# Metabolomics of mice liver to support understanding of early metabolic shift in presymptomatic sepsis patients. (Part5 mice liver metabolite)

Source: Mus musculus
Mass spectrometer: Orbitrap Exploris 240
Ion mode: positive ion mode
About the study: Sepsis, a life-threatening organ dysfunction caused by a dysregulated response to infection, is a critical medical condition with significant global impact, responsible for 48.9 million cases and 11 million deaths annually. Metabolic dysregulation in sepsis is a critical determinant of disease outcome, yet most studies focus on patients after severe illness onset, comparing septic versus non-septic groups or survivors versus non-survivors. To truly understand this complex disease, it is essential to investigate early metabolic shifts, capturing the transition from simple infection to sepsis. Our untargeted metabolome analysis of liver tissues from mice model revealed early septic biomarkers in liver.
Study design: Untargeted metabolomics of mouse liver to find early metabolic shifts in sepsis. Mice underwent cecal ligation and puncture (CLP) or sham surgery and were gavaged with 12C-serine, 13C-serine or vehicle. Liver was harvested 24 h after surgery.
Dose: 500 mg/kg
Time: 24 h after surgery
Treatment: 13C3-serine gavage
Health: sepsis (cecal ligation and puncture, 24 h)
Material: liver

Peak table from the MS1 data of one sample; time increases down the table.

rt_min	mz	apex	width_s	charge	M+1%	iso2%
7.19	711.189	6.2e5	3	-	-	-
7.19	789.874	6.0e5	3	-	-	-
7.19	698.412	5.9e5	3	3	158	-
7.19	958.950	5.7e5	3	-	-	-
7.19	560.487	5.0e5	3	3	56	-
7.19	621.394	5.0e5	3	-	-	-
7.19	806.437	4.9e5	4	-	-	-
7.19	824.567	4.8e5	3	-	-	-
7.19	824.444	4.6e5	5	-	-	-
7.19	659.956	4.4e5	3	-	-	-
7.19	842.971	4.3e5	3	2	80	-
7.19	659.757	3.5e5	3	-	-	-
7.19	711.390	3.1e5	3	-	-	-
7.19	742.094	2.8e5	3	-	-	-
7.19	921.644	2.7e5	3	-	-	-
7.19	699.879	2.5e5	3	-	-	-
7.19	717.166	1.9e5	3	-	-	-
7.20	672.584	1.2e6	4	-	-	-
7.20	672.784	1.0e6	3	-	-	-
7.20	629.031	9.0e5	3	3	101	-
7.20	858.237	7.7e5	4	2	65	-
7.20	711.089	6.3e5	3	-	-	-
7.20	672.985	5.4e5	3	-	-	-
7.20	711.289	5.2e5	3	-	-	-
7.20	710.988	5.1e5	3	-	-	-
7.21	686.591	1.1e6	4	-	-	-
7.21	686.791	9.1e5	3	-	-	-
7.21	857.987	8.4e5	4	2	82	-
7.21	686.991	6.1e5	3	-	-	-
7.21	588.830	5.9e5	3	2	69	-
7.21	686.392	5.9e5	5	-	-	-
7.21	789.763	5.8e5	3	3	88	-
7.21	687.193	5.1e5	3	-	-	-
7.21	857.736	4.4e5	3	-	-	-
7.21	809.113	3.8e5	4	-	-	-
7.21	273.167	3.5e5	5	-	-	-
7.21	756.230	3.1e5	3	-	-	-
7.21	770.406	2.7e5	5	-	-	-
7.21	809.443	2.6e5	4	-	-	-
7.21	84.960	2.3e5	96	-	-	-
7.21	572.325	2.1e5	3	-	-	-
7.23	817.803	5.7e5	3	1	47	-
7.23	809.280	4.5e5	3	-	-	-
7.23	825.213	4.3e5	3	2	81	-
7.23	211.133	3.7e5	6	-	-	-
7.23	229.143	3.4e5	3	-	-	-
7.23	197.117	2.7e5	3	-	-	-
7.23	207.159	2.2e5	3	-	-	-
7.23	117.091	2.1e5	4	-	-	-
7.23	207.099	1.7e5	3	-	-	-
7.23	74.060	1.3e5	5	-	-	-
7.24	709.696	1.3e6	3	-	-	-
7.24	177.112	1.1e6	3	-	-	-
7.24	839.818	6.9e5	3	-	-	-
7.24	828.646	6.2e5	3	-	-	-
7.24	839.650	4.7e5	4	3	174	-
7.24	709.554	4.5e5	3	-	-	-
7.24	720.131	4.4e5	3	-	-	-
7.24	649.236	4.2e5	3	-	-	-
7.24	720.276	3.6e5	3	-	-	-
7.24	167.107	3.5e5	15	-	-	-
7.24	818.138	3.3e5	3	3	99	-
7.24	825.464	3.2e5	3	-	-	-
7.24	746.851	3.1e5	3	-	-	-
7.24	741.550	2.3e5	3	-	-	-
7.25	711.985	1.2e6	3	-	-	-
7.25	155.047	1.1e6	3	-	-	-
7.25	199.094	1.1e6	3	-	-	-
7.25	710.127	1.1e6	3	-	-	-
7.25	103.039	1.1e6	3	-	-	-
7.25	711.842	8.8e5	3	-	-	-
7.25	638.876	8.6e5	3	2	82	-
7.25	332.197	8.0e5	3	-	-	-
7.25	827.644	6.9e5	3	-	-	-
7.25	710.270	6.1e5	3	-	-	-
7.25	741.841	4.5e5	3	-	-	-
7.25	649.111	4.1e5	3	-	-	-
7.25	741.696	3.8e5	3	-	-	-
7.25	101.060	3.4e5	6	-	-	-
7.25	870.825	3.3e5	3	3	91	-
7.26	830.148	1.2e6	3	3	172	-
7.26	712.128	9.3e5	3	-	-	-
7.26	711.698	7.2e5	3	-	-	-
7.26	689.595	6.3e5	3	-	-	-
7.26	861.490	5.3e5	4	-	-	-
7.26	689.394	5.3e5	3	-	-	-
7.26	712.273	5.2e5	3	-	-	-
7.26	689.795	3.7e5	3	-	-	-
7.26	861.239	3.1e5	3	-	-	-
7.26	104.963	1.9e5	178	-	-	-
7.27	179.107	8.7e5	4	-	-	-
7.27	151.112	6.4e5	4	-	-	-
7.27	861.741	5.4e5	3	-	-	-
7.27	392.255	4.8e5	3	-	-	-
7.27	133.101	3.9e5	3	-	-	-
7.27	181.071	3.5e5	3	-	-	-
7.27	88.968	1.6e5	103	-	-	-
7.28	684.942	6.1e5	3	-	-	-
7.28	202.144	4.1e5	3	-	-	-
7.28	223.130	4.1e5	3	-	-	-
